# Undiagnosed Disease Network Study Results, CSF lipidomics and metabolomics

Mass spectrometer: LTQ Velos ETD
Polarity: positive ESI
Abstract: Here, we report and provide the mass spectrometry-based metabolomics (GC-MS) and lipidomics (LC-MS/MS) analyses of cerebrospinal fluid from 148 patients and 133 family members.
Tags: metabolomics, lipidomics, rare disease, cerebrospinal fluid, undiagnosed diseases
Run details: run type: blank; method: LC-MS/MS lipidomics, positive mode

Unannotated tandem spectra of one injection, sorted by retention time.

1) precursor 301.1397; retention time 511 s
165.063 (7), 240.243 (100), 245.027 (9), 283.237 (13), 284.214 (7)

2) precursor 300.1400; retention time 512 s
110.958 (6), 156.042 (15), 164.180 (7), 165.047 (7), 168.105 (12), 177.129 (6), 199.972 (9), 210.101 (38), 212.183 (20), 216.046 (29), 226.229 (17), 240.106 (7), 241.020 (7), 258.956 (8), 264.318 (9), 265.253 (35), 282.245 (33), 283.180 (100)

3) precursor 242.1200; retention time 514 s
81.037 (4), 88.024 (5), 154.941 (8), 155.803 (6), 167.803 (5), 169.154 (14), 170.051 (16), 182.076 (39), 184.112 (5), 185.116 (8), 201.204 (6), 206.205 (16), 224.083 (100), 225.132 (40)

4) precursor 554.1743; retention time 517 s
313.243 (5), 358.187 (4), 370.964 (100), 461.417 (6), 469.042 (14), 469.966 (4), 493.860 (12), 496.283 (7), 519.075 (14), 533.760 (6), 535.225 (5), 536.322 (23), 537.295 (25), 545.362 (4)

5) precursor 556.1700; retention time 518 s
219.142 (10), 279.993 (8), 371.187 (95), 372.108 (44), 373.032 (74), 419.823 (9), 426.230 (9), 471.088 (13), 472.016 (22), 484.127 (10), 492.952 (22), 494.145 (15), 521.199 (11), 523.695 (10), 537.305 (9), 538.640 (89), 539.364 (100), 547.691 (14)

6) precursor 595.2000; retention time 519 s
393.316 (16), 459.494 (24), 475.225 (24), 477.561 (19), 481.218 (21), 506.299 (20), 510.015 (56), 521.290 (28), 534.427 (22), 535.315 (19), 535.939 (26), 537.175 (41), 551.007 (19), 559.224 (18), 569.713 (22), 576.452 (42), 577.434 (100), 578.365 (41)

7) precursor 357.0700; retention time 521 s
266.998 (9), 267.999 (10), 268.996 (30), 285.009 (15), 286.010 (14), 287.006 (46), 341.036 (2), 357.067 (100)

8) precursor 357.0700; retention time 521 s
266.998 (16), 267.947 (17), 268.939 (100), 269.998 (5), 271.020 (6), 285.005 (5), 286.022 (4), 286.920 (23), 339.162 (5), 340.998 (5)

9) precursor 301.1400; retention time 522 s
240.181 (94), 241.097 (6), 245.165 (6), 255.121 (5), 283.225 (14), 301.137 (100)

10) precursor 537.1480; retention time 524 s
237.115 (10), 281.059 (11), 281.962 (23), 300.035 (15), 400.762 (17), 448.287 (12), 463.271 (10), 476.698 (9), 477.367 (19), 479.150 (18), 491.281 (13), 501.279 (25), 504.031 (49), 518.490 (26), 519.360 (73), 520.107 (100), 527.698 (39), 528.578 (74)

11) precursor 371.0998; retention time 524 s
149.045 (6), 266.999 (62), 281.051 (11), 285.009 (100), 299.062 (6), 355.069 (87)

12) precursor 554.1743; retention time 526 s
255.195 (7), 293.105 (6), 294.068 (12), 307.354 (6), 371.041 (100), 388.228 (8), 407.295 (9), 469.259 (8), 479.438 (9), 494.318 (24), 496.270 (8), 501.247 (6), 519.024 (16), 526.693 (6), 535.866 (14), 537.044 (84), 545.022 (8), 554.172 (82)

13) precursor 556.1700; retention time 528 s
309.147 (7), 371.205 (41), 372.242 (9), 372.963 (10), 377.285 (7), 419.928 (10), 426.235 (7), 437.924 (9), 467.451 (6), 471.099 (28), 493.045 (23), 495.385 (8), 498.435 (15), 521.044 (25), 537.250 (14), 538.331 (68), 539.245 (100), 547.632 (9)

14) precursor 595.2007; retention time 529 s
271.170 (12), 339.054 (13), 405.172 (13), 459.004 (17), 465.200 (13), 483.528 (16), 510.130 (39), 521.153 (15), 535.147 (89), 535.947 (13), 537.318 (25), 539.313 (16), 550.638 (13), 553.285 (15), 559.230 (23), 576.573 (42), 577.354 (100), 578.325 (32)

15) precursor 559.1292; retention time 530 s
295.141 (6), 311.180 (6), 365.277 (5), 429.247 (7), 459.192 (10), 474.027 (5), 474.924 (7), 477.168 (6), 497.248 (5), 499.134 (9), 501.190 (11), 515.324 (7), 523.043 (8), 540.565 (15), 541.369 (56), 542.404 (15), 549.979 (100), 550.944 (8)

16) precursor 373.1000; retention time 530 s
90.912 (12), 130.066 (14), 144.891 (20), 146.812 (13), 195.920 (15), 238.152 (15), 268.003 (17), 268.997 (37), 283.261 (25), 287.006 (81), 352.379 (14), 357.068 (100), 359.105 (13), 366.957 (15)

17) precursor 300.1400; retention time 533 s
111.079 (6), 114.072 (15), 132.118 (7), 145.106 (7), 165.124 (18), 167.998 (9), 200.036 (14), 203.176 (6), 215.001 (10), 222.792 (8), 240.235 (18), 241.035 (10), 245.225 (4), 256.003 (7), 258.234 (10), 265.296 (32), 269.962 (6), 283.185 (100)

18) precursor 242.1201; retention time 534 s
106.118 (7), 112.011 (6), 126.837 (5), 142.095 (8), 156.145 (7), 163.034 (8), 165.941 (11), 170.062 (7), 179.168 (6), 182.203 (32), 183.181 (14), 196.158 (20), 200.908 (5), 207.256 (10), 209.193 (7), 214.129 (11), 224.091 (100), 225.125 (35)

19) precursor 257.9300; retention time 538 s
83.996 (4), 100.039 (7), 138.092 (9), 141.148 (5), 161.118 (5), 183.899 (13), 185.068 (9), 198.078 (5), 201.242 (8), 214.836 (20), 216.154 (6), 220.827 (4), 230.160 (7), 239.203 (7), 240.108 (38), 241.066 (100)

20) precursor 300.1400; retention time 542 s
94.012 (7), 114.097 (18), 123.029 (10), 124.062 (6), 127.856 (9), 131.021 (10), 138.999 (12), 144.066 (7), 181.174 (11), 222.081 (6), 241.210 (13), 258.228 (16), 259.178 (25), 265.032 (15), 268.221 (18), 277.254 (7), 282.314 (59), 283.237 (100)

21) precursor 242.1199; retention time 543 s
111.134 (14), 141.135 (8), 160.106 (8), 164.078 (12), 176.148 (7), 177.021 (8), 178.107 (11), 182.143 (46), 183.100 (21), 189.075 (7), 197.247 (21), 199.155 (11), 200.145 (10), 200.959 (10), 206.128 (8), 213.966 (12), 224.092 (100), 225.167 (56)

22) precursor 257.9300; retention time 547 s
128.083 (18), 137.868 (12), 140.885 (9), 154.181 (5), 160.163 (5), 164.918 (7), 167.898 (7), 183.051 (10), 196.075 (5), 210.128 (5), 213.055 (11), 215.266 (7), 216.123 (13), 223.068 (11), 226.065 (9), 239.049 (30), 240.267 (37), 241.238 (100)

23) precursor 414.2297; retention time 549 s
255.038 (10), 267.167 (11), 301.125 (57), 310.706 (13), 326.208 (12), 327.015 (24), 328.971 (53), 329.975 (23), 341.124 (15), 353.945 (21), 355.340 (15), 356.203 (20), 357.092 (93), 371.214 (9), 395.318 (42), 396.235 (87), 397.175 (100), 405.759 (9)

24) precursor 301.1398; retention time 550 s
137.010 (6), 159.191 (5), 240.235 (100), 241.273 (6), 245.156 (13), 273.326 (5), 283.225 (8)

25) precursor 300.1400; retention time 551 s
109.086 (4), 140.083 (5), 153.163 (7), 168.043 (9), 214.253 (4), 240.100 (8), 265.174 (8), 282.303 (52), 283.263 (100)

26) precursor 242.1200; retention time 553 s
81.036 (14), 130.128 (6), 156.950 (5), 168.052 (7), 182.198 (41), 183.127 (11), 184.042 (5), 192.794 (5), 197.124 (5), 198.997 (13), 200.018 (31), 201.096 (7), 205.146 (4), 209.098 (5), 212.196 (5), 214.170 (11), 224.115 (100), 225.127 (25)

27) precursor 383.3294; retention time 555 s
145.038 (7), 157.017 (8), 159.191 (7), 163.122 (10), 223.158 (6), 247.162 (8), 253.226 (6), 271.327 (12), 295.260 (11), 299.107 (8), 301.167 (14), 309.199 (7), 323.066 (32), 325.139 (9), 337.222 (5), 347.255 (5), 365.264 (100), 366.299 (12)

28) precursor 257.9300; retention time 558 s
129.103 (9), 130.946 (7), 146.964 (7), 154.141 (17), 161.113 (9), 187.181 (17), 192.173 (7), 194.024 (9), 198.143 (16), 199.198 (12), 211.179 (9), 215.002 (18), 217.004 (21), 228.144 (7), 230.255 (16), 239.166 (22), 240.147 (60), 241.150 (100)

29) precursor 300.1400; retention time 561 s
97.061 (5), 100.915 (8), 109.056 (9), 165.050 (7), 168.097 (32), 188.063 (17), 200.210 (7), 212.157 (12), 212.893 (4), 235.129 (5), 240.155 (28), 241.056 (9), 242.033 (22), 255.152 (22), 258.934 (8), 272.343 (12), 282.109 (100), 283.240 (78)

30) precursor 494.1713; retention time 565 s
265.123 (6), 358.150 (8), 364.259 (6), 408.905 (16), 420.065 (7), 431.074 (7), 434.178 (28), 435.499 (19), 448.413 (6), 449.531 (6), 450.196 (7), 458.480 (8), 459.265 (10), 466.330 (6), 475.328 (31), 476.265 (100), 477.316 (48), 485.437 (14)

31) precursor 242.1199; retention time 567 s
80.949 (9), 119.111 (5), 140.046 (12), 142.100 (7), 153.961 (7), 169.078 (6), 182.188 (48), 182.988 (21), 186.128 (12), 196.241 (15), 199.175 (12), 200.066 (21), 206.116 (9), 207.030 (11), 213.064 (6), 224.140 (100), 225.237 (37)

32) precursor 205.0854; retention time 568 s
163.111 (9), 205.086 (100)

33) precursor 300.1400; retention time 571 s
100.124 (9), 105.956 (22), 116.090 (11), 151.962 (15), 154.964 (10), 164.826 (9), 168.016 (19), 199.090 (23), 215.054 (8), 223.232 (18), 236.271 (6), 240.123 (37), 242.304 (14), 254.170 (18), 258.098 (12), 264.187 (7), 283.180 (100), 283.914 (8)

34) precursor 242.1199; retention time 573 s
80.925 (8), 84.030 (9), 102.033 (12), 156.866 (11), 164.107 (10), 167.115 (9), 169.172 (20), 170.086 (19), 182.085 (88), 183.083 (25), 195.961 (14), 197.081 (56), 199.076 (15), 200.123 (51), 205.844 (32), 214.260 (11), 224.257 (100), 225.233 (58)

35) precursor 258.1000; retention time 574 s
123.162 (5), 128.043 (5), 174.142 (6), 180.117 (4), 184.097 (8), 186.099 (5), 195.185 (11), 198.114 (16), 199.112 (11), 214.195 (5), 215.999 (8), 216.870 (5), 239.037 (6), 240.170 (51), 241.157 (100)

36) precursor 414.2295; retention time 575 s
189.016 (1), 301.140 (5), 302.144 (1), 328.834 (6), 414.230 (100)

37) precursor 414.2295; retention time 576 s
122.991 (18), 278.035 (15), 282.207 (12), 301.214 (100), 302.183 (31), 327.104 (41), 329.086 (71), 330.035 (19), 341.026 (16), 350.967 (18), 356.352 (15), 357.155 (65), 370.143 (15), 371.266 (23), 379.369 (21), 396.371 (92), 397.283 (90), 406.229 (15)

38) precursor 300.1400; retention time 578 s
114.021 (11), 116.015 (6), 123.025 (8), 152.016 (14), 185.163 (13), 205.148 (7), 215.132 (8), 222.269 (11), 223.125 (12), 226.112 (9), 237.183 (8), 241.820 (15), 255.119 (8), 258.242 (13), 264.152 (23), 265.020 (12), 282.194 (56), 283.151 (100)

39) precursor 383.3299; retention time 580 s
107.064 (6), 123.076 (10), 137.061 (9), 157.005 (11), 159.050 (7), 163.185 (6), 239.129 (9), 247.213 (11), 251.255 (7), 253.171 (11), 257.177 (8), 295.316 (7), 301.338 (11), 323.031 (28), 325.296 (8), 341.215 (8), 365.338 (100), 366.365 (9)

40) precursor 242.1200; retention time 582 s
80.987 (7), 97.998 (6), 153.964 (15), 165.048 (6), 172.222 (5), 182.055 (53), 183.204 (23), 187.033 (9), 196.108 (43), 197.972 (5), 200.235 (6), 200.995 (5), 206.076 (6), 212.095 (6), 214.111 (6), 224.160 (100), 225.193 (41), 227.060 (7)

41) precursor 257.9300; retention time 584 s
129.072 (5), 137.170 (7), 140.166 (12), 142.042 (10), 149.028 (10), 154.165 (6), 183.096 (7), 197.059 (12), 197.993 (8), 211.206 (14), 213.108 (12), 214.846 (7), 222.242 (7), 223.088 (6), 229.045 (6), 239.126 (10), 240.197 (58), 241.107 (100)

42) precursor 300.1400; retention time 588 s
107.089 (14), 114.138 (5), 139.156 (8), 139.986 (11), 169.103 (9), 175.096 (5), 213.079 (15), 221.010 (11), 225.193 (21), 226.019 (6), 241.942 (7), 245.182 (5), 254.076 (11), 264.113 (9), 272.136 (10), 282.218 (51), 283.061 (100), 283.956 (21)

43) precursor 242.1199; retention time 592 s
81.011 (8), 131.070 (5), 153.918 (14), 156.119 (11), 168.102 (10), 174.162 (9), 181.981 (42), 183.028 (6), 196.052 (5), 197.043 (17), 199.029 (7), 199.999 (20), 206.041 (28), 211.162 (6), 215.108 (9), 219.930 (5), 224.007 (100), 225.115 (71)

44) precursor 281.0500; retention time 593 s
104.964 (5), 122.979 (7), 149.034 (5), 150.143 (7), 151.086 (8), 179.164 (7), 193.120 (6), 205.124 (12), 206.059 (18), 207.119 (50), 217.165 (7), 221.251 (9), 222.922 (13), 235.233 (15), 245.170 (34), 253.232 (7), 263.159 (100), 264.170 (6)

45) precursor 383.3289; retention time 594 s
95.101 (6), 123.032 (5), 156.998 (12), 163.114 (15), 171.044 (5), 183.062 (5), 247.053 (9), 253.050 (17), 271.174 (7), 281.217 (5), 283.140 (7), 295.172 (6), 301.177 (8), 323.008 (28), 337.196 (7), 355.297 (5), 365.220 (100), 366.220 (11)

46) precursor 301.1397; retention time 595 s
123.004 (6), 171.213 (5), 227.135 (6), 240.239 (100), 245.161 (6), 255.209 (9), 259.981 (4), 283.283 (9)

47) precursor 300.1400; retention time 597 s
106.059 (8), 137.169 (11), 168.147 (14), 199.175 (12), 200.173 (7), 208.137 (8), 212.050 (9), 219.019 (8), 226.145 (13), 240.171 (25), 256.013 (8), 258.282 (17), 258.984 (9), 264.090 (8), 265.269 (10), 282.232 (78), 283.132 (100), 284.094 (22)

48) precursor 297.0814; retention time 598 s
191.188 (4), 209.170 (9), 233.201 (7), 237.173 (11), 238.089 (4), 239.286 (5), 251.128 (9), 261.206 (10), 269.228 (4), 279.192 (85), 280.979 (100)

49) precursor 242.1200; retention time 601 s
112.042 (6), 114.020 (8), 121.999 (6), 123.108 (8), 128.128 (5), 140.088 (10), 182.065 (100), 183.168 (21), 184.099 (13), 185.098 (7), 189.057 (6), 200.049 (30), 201.061 (15), 201.952 (10), 207.259 (8), 224.156 (89), 225.187 (36), 227.255 (11)

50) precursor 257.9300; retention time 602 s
130.056 (6), 138.120 (8), 156.195 (5), 161.172 (5), 180.128 (6), 183.216 (10), 185.089 (10), 186.040 (5), 200.211 (34), 201.139 (6), 202.196 (12), 215.093 (14), 220.067 (6), 221.146 (12), 223.150 (13), 224.185 (8), 229.080 (25), 241.294 (100)

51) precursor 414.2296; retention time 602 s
171.005 (1), 189.015 (2), 226.885 (1), 301.140 (6), 302.144 (1), 328.833 (8), 414.230 (100)

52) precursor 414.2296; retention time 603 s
252.183 (2), 277.825 (2), 283.303 (4), 297.245 (2), 301.253 (20), 302.224 (9), 327.232 (3), 328.886 (13), 330.016 (4), 350.817 (3), 352.348 (3), 355.241 (2), 357.156 (12), 378.367 (3), 395.403 (7), 396.269 (10), 397.341 (17), 414.232 (100)

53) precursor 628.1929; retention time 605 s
207.057 (5), 223.052 (40), 355.070 (28), 371.093 (100), 445.124 (34), 593.099 (31), 610.365 (4), 611.221 (7)

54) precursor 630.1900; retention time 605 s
223.096 (45), 224.044 (18), 224.952 (27), 355.223 (13), 356.103 (8), 356.985 (19), 371.101 (54), 372.114 (27), 373.026 (100), 391.107 (6), 445.010 (12), 446.148 (9), 447.077 (43), 545.073 (9), 593.935 (7), 595.068 (61), 612.437 (12), 613.220 (13)

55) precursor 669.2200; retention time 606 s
328.730 (23), 357.079 (22), 369.310 (15), 439.233 (18), 532.868 (41), 539.427 (23), 549.231 (17), 569.089 (15), 584.043 (100), 585.012 (32), 595.237 (30), 608.422 (25), 609.450 (16), 610.653 (38), 611.409 (34), 633.480 (23), 650.670 (41), 651.404 (36)

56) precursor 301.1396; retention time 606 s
158.998 (4), 240.137 (100), 240.855 (9), 245.058 (11), 283.081 (8), 284.241 (6)

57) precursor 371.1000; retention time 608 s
149.045 (6), 266.999 (66), 268.977 (5), 281.051 (11), 285.009 (100), 299.062 (7), 355.069 (94)

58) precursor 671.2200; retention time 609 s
291.315 (31), 309.307 (25), 407.264 (33), 438.456 (39), 535.187 (58), 541.210 (27), 548.473 (32), 549.775 (36), 551.056 (46), 577.168 (27), 586.171 (79), 595.484 (52), 604.823 (25), 610.841 (44), 614.530 (27), 627.578 (44), 653.502 (100), 654.567 (82)

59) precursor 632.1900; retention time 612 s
206.917 (17), 223.053 (40), 225.022 (41), 226.006 (24), 306.832 (27), 357.062 (16), 371.023 (32), 372.033 (22), 373.055 (100), 374.109 (59), 374.964 (62), 447.077 (41), 448.978 (58), 543.210 (16), 596.388 (16), 597.125 (96), 613.711 (17), 614.651 (41)

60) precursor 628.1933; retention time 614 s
206.960 (7), 223.016 (47), 224.962 (5), 241.064 (4), 297.101 (4), 354.982 (22), 371.028 (100), 388.981 (4), 445.133 (39), 593.035 (31), 610.276 (5), 611.126 (5)

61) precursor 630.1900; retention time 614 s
223.090 (55), 224.164 (25), 225.096 (40), 357.183 (20), 371.059 (78), 372.115 (71), 373.144 (100), 389.244 (7), 445.077 (24), 446.267 (22), 447.131 (52), 453.960 (10), 579.083 (8), 589.355 (7), 593.990 (7), 595.126 (60), 611.184 (8), 613.216 (18)

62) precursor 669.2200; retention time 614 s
414.385 (41), 425.202 (42), 509.086 (49), 532.974 (43), 535.521 (68), 551.474 (47), 575.323 (47), 583.605 (70), 584.273 (86), 596.459 (50), 609.278 (48), 623.385 (52), 625.112 (42), 633.312 (55), 634.468 (49), 650.321 (100), 651.291 (100), 660.479 (57)

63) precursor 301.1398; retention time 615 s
203.147 (4), 213.197 (5), 237.242 (5), 240.220 (100), 241.161 (5), 245.115 (18), 283.160 (16), 284.139 (5)

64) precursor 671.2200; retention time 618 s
337.148 (24), 348.338 (26), 371.272 (28), 381.469 (24), 455.257 (24), 457.415 (47), 520.209 (26), 527.508 (27), 535.523 (33), 549.953 (28), 586.106 (82), 594.394 (32), 608.241 (35), 610.974 (62), 611.602 (34), 625.386 (34), 653.305 (100), 654.410 (38)

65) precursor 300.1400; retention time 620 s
96.063 (10), 125.027 (8), 152.168 (14), 156.088 (8), 164.918 (10), 169.129 (10), 176.219 (8), 205.183 (17), 206.888 (13), 228.224 (14), 240.113 (53), 245.204 (11), 247.178 (10), 253.262 (14), 280.180 (10), 282.268 (63), 283.176 (100), 286.702 (14)

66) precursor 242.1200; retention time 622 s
98.062 (9), 108.104 (8), 129.094 (9), 140.007 (8), 172.131 (12), 182.078 (57), 184.238 (12), 185.011 (15), 188.114 (13), 192.025 (10), 197.002 (8), 199.179 (15), 199.961 (22), 200.867 (16), 214.218 (12), 214.944 (13), 224.186 (100), 225.219 (78)

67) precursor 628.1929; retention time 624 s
96.039 (30), 102.091 (74), 111.889 (35), 120.939 (32), 129.093 (29), 133.085 (66), 184.170 (43), 238.984 (38), 244.154 (100), 318.844 (44), 328.833 (80), 378.444 (34), 385.265 (69), 428.669 (31), 475.764 (32), 479.908 (36), 485.276 (38), 526.723 (56)

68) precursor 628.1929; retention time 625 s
223.093 (21), 244.097 (24), 326.259 (22), 341.292 (14), 371.134 (48), 385.337 (20), 415.243 (100), 445.157 (37), 467.263 (16), 542.892 (61), 543.960 (35), 565.385 (21), 567.709 (30), 592.310 (28), 593.393 (19), 609.651 (22), 610.290 (71), 611.445 (83)

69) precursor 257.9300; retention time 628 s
81.041 (7), 110.105 (5), 111.857 (9), 126.928 (5), 130.118 (5), 147.019 (7), 156.045 (9), 171.066 (8), 182.093 (6), 184.900 (4), 187.101 (13), 212.002 (4), 215.204 (5), 216.135 (20), 222.154 (8), 240.001 (97), 241.201 (100)

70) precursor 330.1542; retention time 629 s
145.102 (11), 165.101 (7), 185.957 (18), 186.936 (9), 207.153 (100), 245.102 (14), 256.082 (8), 259.092 (6), 266.977 (9), 268.245 (23), 269.314 (16), 270.252 (6), 271.227 (11), 272.234 (6), 284.204 (8), 297.217 (6), 312.151 (26), 313.082 (35)

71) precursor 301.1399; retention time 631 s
229.099 (5), 240.302 (100), 243.235 (9), 245.102 (6), 259.266 (8), 283.207 (9), 284.211 (7)

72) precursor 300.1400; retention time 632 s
111.110 (9), 121.998 (11), 133.949 (16), 168.053 (30), 204.229 (18), 207.215 (14), 226.234 (27), 227.110 (11), 240.007 (44), 240.764 (20), 254.202 (10), 255.268 (19), 256.102 (20), 258.022 (13), 270.167 (18), 272.182 (13), 282.093 (100), 283.126 (97)

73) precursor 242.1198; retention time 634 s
81.019 (18), 98.090 (19), 99.001 (9), 109.122 (8), 124.859 (11), 149.001 (10), 175.102 (27), 181.971 (59), 183.124 (10), 184.091 (13), 195.096 (16), 196.225 (25), 197.138 (12), 199.056 (11), 199.965 (41), 201.216 (12), 224.129 (100), 225.163 (83)

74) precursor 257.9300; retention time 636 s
111.032 (6), 155.140 (4), 157.974 (5), 172.179 (7), 216.097 (5), 216.850 (4), 239.087 (14), 240.201 (44), 241.234 (100), 241.895 (7)
